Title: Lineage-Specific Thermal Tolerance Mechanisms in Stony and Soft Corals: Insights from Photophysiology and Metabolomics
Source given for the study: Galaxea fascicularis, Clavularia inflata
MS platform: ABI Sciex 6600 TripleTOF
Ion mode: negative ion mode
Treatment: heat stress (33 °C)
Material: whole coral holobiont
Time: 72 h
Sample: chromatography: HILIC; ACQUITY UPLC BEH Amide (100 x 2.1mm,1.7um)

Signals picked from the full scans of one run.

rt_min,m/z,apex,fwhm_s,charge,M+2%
3.31,168.005,5.7e5,25,-,-
3.32,425.375,6.6e6,3,1,-
3.32,452.315,2.6e6,3,1,-
3.32,142.041,1.2e6,129,-,-
3.32,143.071,9.0e5,4,-,-
3.32,211.995,8.2e5,18,-,-
3.32,164.047,7.1e5,121,-,-
3.34,93.009,7.8e6,6,-,-
3.34,105.046,2.7e6,107,-,-
3.34,93.021,1.4e6,119,-,-
3.34,121.041,7.8e5,125,-,-
3.34,193.000,6.0e5,46,-,-
3.34,147.068,5.6e5,97,-,-
3.35,657.498,9.0e6,4,1,11
3.35,129.019,6.1e6,6,-,-
3.35,411.359,2.8e6,3,1,-
3.35,120.057,2.4e6,60,-,-
3.35,438.299,1.5e6,3,-,-
3.36,112.015,4.2e6,8,-,-
3.36,653.376,1.4e6,3,1,-
3.36,643.483,1.3e6,4,1,-
3.37,85.029,6.0e6,3,1,-
3.37,82.030,3.8e6,7,-,-
3.37,92.033,7.9e5,181,-,-
3.37,119.976,6.5e5,21,-,-
3.37,689.353,5.1e5,3,-,-
3.38,397.344,5.8e6,3,1,-
3.38,139.051,5.2e5,149,-,-
3.39,186.978,1.3e6,7,-,-
3.39,301.042,8.5e5,3,-,-
3.39,156.057,7.9e5,96,-,-
3.39,199.010,6.0e5,9,-,-
3.39,197.007,5.1e5,8,-,-
3.40,292.961,1.5e6,9,-,-
3.40,281.028,1.3e6,4,-,-
3.40,73.029,8.6e5,21,-,-
3.40,257.015,7.7e5,9,-,-
3.40,258.955,7.7e5,3,-,-
3.40,213.997,6.7e5,7,-,-
3.40,193.036,6.3e5,6,-,-
3.40,155.020,5.9e5,11,-,-
3.40,132.020,5.3e5,58,-,-
3.40,317.019,5.1e5,4,-,-
3.41,181.052,7.6e5,76,-,-
3.41,272.993,5.6e5,7,-,-
3.42,79.030,7.3e6,32,-,-
3.42,907.571,2.1e6,4,1,18
3.42,966.644,6.2e5,3,1,-
3.44,494.222,1.2e6,11,-,-
3.44,143.071,7.7e5,4,-,-
3.44,893.555,6.4e5,3,-,-
3.45,879.539,1.6e6,3,1,-
3.45,317.078,6.4e5,44,-,-
3.45,173.047,5.5e5,203,-,-
3.46,450.336,4.6e6,3,1,-
3.46,229.181,7.4e5,3,-,-
3.47,230.024,9.2e5,4,-,-
3.48,93.009,7.1e6,9,-,-
3.48,130.889,3.8e6,3,-,-
3.48,128.892,3.4e6,3,-,-
3.48,132.886,1.6e6,4,-,-
3.48,436.320,8.7e5,3,-,-
3.49,85.006,1.5e6,3,-,-
3.49,226.083,6.8e5,4,-,-
3.49,160.052,5.9e5,102,-,-
3.50,112.015,3.9e6,7,-,-
3.50,82.030,3.8e6,5,-,-
3.50,453.265,2.8e6,4,1,-
3.50,259.013,2.0e6,4,-,-
3.50,737.460,1.1e6,3,2,-
3.51,93.009,6.9e6,19,-,-
3.51,912.606,1.2e6,3,1,-
3.51,725.376,9.0e5,4,-,-
3.51,421.239,8.5e5,3,-,-
3.51,121.052,7.4e5,144,-,-
3.51,158.036,5.8e5,130,-,-
3.51,422.304,5.3e5,3,-,-
3.52,672.412,7.0e5,3,-,-
3.54,94.005,7.4e5,94,-,-
3.55,96.045,9.9e5,70,-,-
3.55,129.989,5.4e5,58,-,-
3.56,236.992,4.2e6,7,1,14
3.56,332.993,1.7e6,3,-,-
3.56,699.360,1.3e6,3,-,-
3.56,252.970,1.2e6,5,-,-
3.56,354.962,5.2e5,3,-,-
3.57,94.981,9.4e6,4,-,-
3.57,82.041,4.9e6,6,-,-
3.57,212.948,2.2e6,5,-,-
3.57,79.957,1.9e6,5,-,-
3.57,156.001,1.4e6,5,-,-
3.57,136.991,1.4e6,5,-,-
3.57,214.945,1.0e6,3,-,-
3.57,332.981,8.6e5,3,-,-
3.57,264.037,7.9e5,3,-,-
3.57,280.014,7.4e5,3,-,-
3.57,394.982,7.0e5,5,-,-
3.57,78.035,6.6e5,3,-,-
3.58,128.892,2.6e6,10,1,108
3.58,159.906,7.7e5,7,-,-
3.58,677.375,7.6e5,4,-,-
3.58,341.064,7.1e5,5,-,-
3.59,182.930,2.9e6,7,-,-
3.59,155.911,2.9e6,8,-,-
3.59,157.908,2.3e6,9,-,-
3.59,469.402,1.7e6,3,-,-
3.59,209.949,1.5e6,7,-,-
3.59,184.927,1.4e6,7,-,-
3.59,685.345,6.0e5,3,-,-
3.59,126.905,5.9e5,52,-,-
3.60,82.030,3.7e6,15,1,-
3.60,653.376,1.1e6,4,-,-
3.61,671.329,5.9e6,3,1,-
3.61,415.146,4.6e6,3,1,-
3.61,168.034,1.5e6,3,-,-
3.61,731.350,1.3e6,3,-,-
3.62,455.386,4.9e6,3,1,-
3.62,709.323,4.3e6,3,1,32
3.62,325.108,4.1e6,4,1,-
3.62,397.135,3.6e6,4,1,-
3.62,707.306,2.6e6,3,1,-
3.62,151.026,2.5e6,5,-,-
3.62,733.366,2.2e6,3,1,23
3.62,275.202,1.1e6,4,-,-
3.62,509.233,6.4e5,5,-,-
3.62,257.015,5.9e5,8,-,-
3.63,564.367,5.4e6,3,1,6
3.63,134.036,2.3e6,181,-,-
3.63,465.370,1.6e6,3,-,-
3.63,333.073,9.7e5,11,-,-
3.63,449.304,9.1e5,4,-,-
3.63,133.041,6.6e5,105,-,-
3.63,136.999,5.1e5,38,-,-
3.65,112.015,3.9e6,5,-,-
3.65,241.119,3.7e6,3,-,-
3.65,162.839,2.3e6,20,-,-
3.65,106.005,1.5e6,101,-,-
3.65,216.982,9.1e5,15,-,-
3.65,201.021,7.7e5,11,-,-
3.65,198.079,5.2e5,73,-,-
3.66,144.030,4.7e6,5,-,-
3.66,160.842,2.2e6,15,-,-
3.66,550.352,1.5e6,3,-,-
3.66,86.025,1.3e6,63,-,-
3.66,190.036,7.5e5,5,-,-
3.66,649.344,7.5e5,3,-,-
3.66,164.836,6.5e5,9,-,-
3.66,255.084,6.0e5,6,-,-
3.66,129.970,5.2e5,87,-,-
3.67,439.354,2.9e6,3,1,-
3.69,536.336,1.9e6,3,-,-
3.69,230.997,1.5e6,7,-,-
3.70,191.056,9.7e6,4,1,3
3.70,75.009,3.9e6,5,-,-
3.70,115.040,2.4e6,5,-,-
3.70,317.019,6.1e5,3,-,-
3.71,186.114,1.1e6,4,-,-
3.71,301.042,7.6e5,4,-,-
3.71,571.328,5.6e5,3,-,-
3.72,117.029,5.2e5,85,-,-
3.73,411.323,7.9e5,3,-,-
3.75,112.015,3.9e6,5,-,-
3.75,267.074,2.8e6,13,-,-
3.76,399.323,7.6e6,3,1,-
3.76,184.063,1.0e6,16,-,-
3.77,196.029,1.7e6,5,-,-
3.77,257.819,9.4e5,11,-,-
3.77,280.050,8.8e5,3,-,-
3.77,963.700,5.7e5,3,-,-
3.79,150.042,8.3e5,3,-,-
3.81,549.256,8.0e5,4,-,-
3.82,87.020,5.6e6,3,-,-
3.82,664.420,9.0e5,4,1,-
3.83,90.010,3.7e6,12,-,-
3.83,187.010,3.5e6,36,1,15
3.83,202.987,2.9e6,42,-,-
3.83,344.999,9.2e5,24,-,-
3.83,266.089,8.0e5,3,-,-
3.83,169.995,7.2e5,26,-,-
3.83,329.022,5.6e5,29,-,-
3.84,257.819,1.1e6,3,-,-
3.86,128.968,2.2e6,9,-,-
3.86,164.035,6.1e5,16,-,-
3.87,103.040,9.6e5,5,-,-
3.88,87.020,5.1e6,7,-,-
3.89,106.041,9.6e6,6,-,-
3.89,112.015,3.7e6,8,-,-
3.89,82.030,3.6e6,7,-,-
3.89,152.039,3.1e6,3,-,-
3.91,85.006,1.5e6,2,-,-
3.91,1079.783,6.3e5,3,-,-
3.92,112.015,3.7e6,6,-,-
3.92,128.968,2.2e6,126,-,-
3.92,181.062,8.4e5,11,-,-
3.93,643.289,6.0e5,3,-,-
3.94,510.321,1.7e6,6,1,-
3.94,130.889,1.3e6,6,-,-
3.94,255.822,1.2e6,3,-,-
3.94,128.892,1.1e6,6,-,-
3.94,257.819,9.4e5,3,-,-
3.94,423.288,6.0e5,6,-,-
3.95,93.009,6.5e6,5,-,-
3.98,82.030,3.8e6,3,-,-
3.98,280.050,2.2e6,5,-,-
3.99,152.039,1.2e6,4,-,-
4.00,256.086,8.3e6,4,1,4
4.00,87.020,5.3e6,5,-,-
4.00,136.991,5.2e6,5,-,-
4.00,80.965,2.2e6,4,-,-
4.00,279.003,1.9e6,5,-,-
4.00,294.981,1.6e6,4,-,-
4.00,232.042,1.5e6,5,-,-
4.00,197.013,9.5e5,4,-,-
4.00,436.992,8.4e5,5,-,-
4.00,259.061,7.6e5,3,-,-
4.00,221.067,6.4e5,44,-,-
4.00,421.015,5.5e5,4,-,-
4.01,90.010,3.7e6,3,-,-
4.01,239.071,2.3e6,4,-,-
4.01,96.057,1.3e6,181,-,-
4.01,452.212,1.0e6,7,1,-
4.01,234.039,6.9e5,3,-,-
4.01,608.358,6.2e5,3,-,-
4.02,112.015,3.9e6,10,-,-
4.02,113.024,1.4e6,73,-,-
4.02,201.802,8.5e5,36,-,-
4.02,156.067,8.4e5,8,-,-
4.03,93.009,6.6e6,17,-,-
4.06,87.020,5.0e6,3,-,-
4.06,116.929,3.0e6,48,-,-
4.06,124.040,5.8e5,22,-,-
4.08,90.010,3.6e6,3,-,-
4.08,245.013,7.5e5,3,-,-
4.09,243.062,6.1e5,7,-,-
4.09,151.051,6.1e5,13,-,-
4.11,195.811,6.8e6,39,-,-
4.11,134.895,5.4e6,3,-,-
4.11,199.805,4.1e6,46,-,-
4.11,155.911,3.0e6,3,-,-
4.11,157.908,2.0e6,3,-,-
4.11,80.917,1.6e6,3,-,-
4.11,136.892,1.6e6,7,-,-
4.11,78.919,1.6e6,3,-,-
4.11,92.928,1.1e6,3,-,-
4.11,163.840,1.1e6,2,-,-
4.11,94.925,7.6e5,2,-,-
4.11,334.971,6.4e5,19,-,-
4.12,242.078,5.8e5,9,-,-
4.14,90.010,3.3e6,4,-,-
4.14,183.016,1.5e6,5,-,-
4.15,103.015,2.8e6,19,-,-
4.15,124.052,2.6e6,19,-,-
4.16,166.037,7.2e5,3,-,-
4.17,130.889,9.9e6,3,-,-
4.17,128.892,8.7e6,3,-,-
4.17,134.895,3.9e6,3,-,-
4.17,155.911,1.9e6,4,-,-
4.17,92.928,1.0e6,3,-,-
4.17,165.837,9.4e5,3,-,-
4.19,120.032,5.8e5,87,-,-
4.23,79.030,6.1e6,15,-,-
4.23,116.025,5.4e6,19,-,-
4.23,90.010,3.3e6,5,-,-
4.23,238.039,6.7e5,4,-,-
4.24,303.233,9.2e5,11,-,-
4.25,379.004,7.7e5,19,1,44
4.26,201.021,1.1e6,6,-,-
4.26,485.049,6.8e5,11,1,52
4.26,201.013,5.2e5,29,-,-
4.27,116.929,3.6e6,13,-,-
4.27,167.013,1.4e6,4,-,-
4.29,177.041,8.9e6,3,1,-
4.29,129.019,7.6e6,2,1,-
4.29,79.030,5.7e6,4,-,-
4.29,75.009,4.7e6,4,-,-
4.29,333.050,3.5e6,3,-,-
4.29,122.976,1.4e6,28,-,-
4.30,98.025,6.4e6,7,1,-
4.30,85.029,3.4e6,3,-,-
4.30,227.006,3.2e6,3,-,-
4.30,256.059,2.4e6,3,-,-
4.30,71.014,2.0e6,5,-,-
4.30,147.030,1.5e6,3,-,-
4.30,259.013,1.0e6,3,-,-
4.30,182.032,1.0e6,3,-,-
4.30,140.010,9.4e5,3,-,-
4.30,199.010,9.1e5,3,-,-
4.30,258.056,8.7e5,3,-,-
4.30,155.020,8.6e5,4,-,-
4.30,356.999,7.7e5,4,-,-
4.30,341.021,7.3e5,4,-,-
4.30,246.955,7.2e5,3,-,-
4.30,291.977,6.5e5,2,-,-
4.30,97.004,5.8e5,11,-,-
4.31,90.010,3.5e6,7,-,-
4.31,120.057,2.2e6,21,-,-
4.31,134.895,1.1e6,13,-,-
4.32,93.009,6.2e6,9,-,-
4.32,112.015,3.5e6,5,-,-
4.33,194.906,1.9e6,6,-,-
4.33,328.045,8.4e5,4,-,-
4.34,116.929,4.3e6,6,-,-
4.35,79.030,5.9e6,15,-,-
4.35,168.015,1.0e6,97,-,-
4.35,317.004,6.1e5,43,-,-
4.36,82.030,3.5e6,19,-,-
4.37,106.041,9.4e6,5,-,-
4.37,116.025,5.0e6,14,-,-
4.37,124.052,2.4e6,7,-,-
4.37,166.037,1.1e6,4,-,-
4.39,112.015,3.4e6,3,-,-
4.39,109.041,2.6e6,54,-,-
4.39,164.072,1.4e6,6,-,-
4.40,82.041,5.2e6,7,-,-
4.41,168.034,2.9e6,9,-,-
4.41,189.980,5.9e5,29,-,-
4.42,82.030,3.3e6,3,-,-
4.42,138.023,5.4e5,3,-,-
4.43,152.996,2.4e6,5,-,-
4.45,106.041,9.2e6,21,-,-
4.45,116.929,5.6e6,6,-,-
4.45,82.030,3.5e6,4,-,-
4.45,90.010,3.0e6,14,-,-
4.46,112.015,3.8e6,9,-,-
4.46,117.929,6.6e5,19,-,-
4.47,255.822,1.1e6,3,-,-
4.47,257.819,1.0e6,3,-,-
4.48,93.009,6.0e6,38,-,-
4.48,218.104,8.3e5,5,-,-
4.50,124.052,2.5e6,7,-,-
4.50,327.023,6.1e5,28,-,-
4.51,82.041,5.4e6,9,-,-
4.51,130.087,1.8e6,19,-,-
4.51,541.006,6.3e5,5,-,-
4.51,425.040,6.0e5,18,-,-
4.51,667.000,5.4e5,29,-,-
4.52,175.025,3.6e6,5,-,-
4.52,169.062,1.8e6,4,-,-
4.52,207.051,1.8e6,5,-,-
4.52,166.995,1.3e6,29,-,-
4.52,223.028,1.1e6,3,-,-
4.52,142.051,9.1e5,12,-,-
4.53,82.030,3.1e6,9,-,-
4.53,103.015,2.7e6,7,-,-
4.53,186.042,5.3e5,8,-,-
4.54,139.026,4.7e6,3,-,-
4.54,89.024,1.0e6,29,-,-
4.54,441.018,9.5e5,39,1,-
4.55,682.977,6.6e5,21,1,-
4.55,336.994,5.1e5,19,-,-
4.55,305.018,5.1e5,5,-,-
4.56,181.048,6.5e6,4,-,-
4.56,138.042,3.8e6,4,-,-
4.56,260.024,3.0e6,5,1,-
4.56,96.020,1.8e6,5,-,-
4.56,326.022,1.8e6,27,-,-
4.56,517.004,1.7e6,25,1,-
4.56,188.005,1.1e6,26,-,-
4.56,164.021,1.1e6,3,-,-
4.56,485.049,8.9e5,20,-,-
4.56,379.004,7.7e5,19,1,35
4.56,159.015,7.5e5,30,-,-
4.57,139.026,8.2e6,4,1,-
4.57,116.025,4.9e6,5,-,-
4.57,75.009,3.2e6,4,-,-
4.57,174.993,2.9e6,61,-,-
4.57,103.015,2.4e6,2,-,-
4.57,501.027,2.2e6,24,1,33
4.57,160.842,2.0e6,7,-,-
4.57,162.839,2.0e6,11,-,-
4.57,220.996,1.9e6,31,-,-
4.57,282.006,9.5e5,6,-,-
4.57,203.983,7.5e5,27,-,-
4.57,144.067,5.8e5,6,-,-
4.57,121.016,5.3e5,10,-,-
4.57,328.019,5.2e5,29,-,-
4.57,486.051,5.1e5,21,-,-
4.58,186.008,3.7e6,29,-,-
4.58,185.010,3.3e6,30,1,-
4.58,341.999,1.9e6,29,1,17
4.58,199.988,1.4e6,98,-,-
4.58,290.034,1.1e6,5,-,-
4.59,374.992,5.5e6,25,-,-
4.59,301.027,1.1e6,46,-,-
4.61,343.037,8.3e6,25,1,28
4.61,141.017,5.6e6,107,-,-
4.61,112.015,3.6e6,5,-,-
4.61,157.036,1.3e6,24,-,-
4.61,344.999,5.9e5,24,-,-
4.62,175.061,4.3e6,3,-,-
4.62,164.836,7.7e5,17,-,-
4.62,85.001,7.6e5,43,-,-
4.62,222.135,7.3e5,5,-,-
4.63,283.029,1.3e6,54,-,-
4.63,256.059,1.2e6,5,-,-
4.63,299.006,9.0e5,62,-,-
4.63,375.996,6.8e5,21,-,-
4.63,216.992,6.0e5,22,-,-
4.64,197.808,9.1e6,18,-,-
4.64,89.015,2.7e6,7,-,-
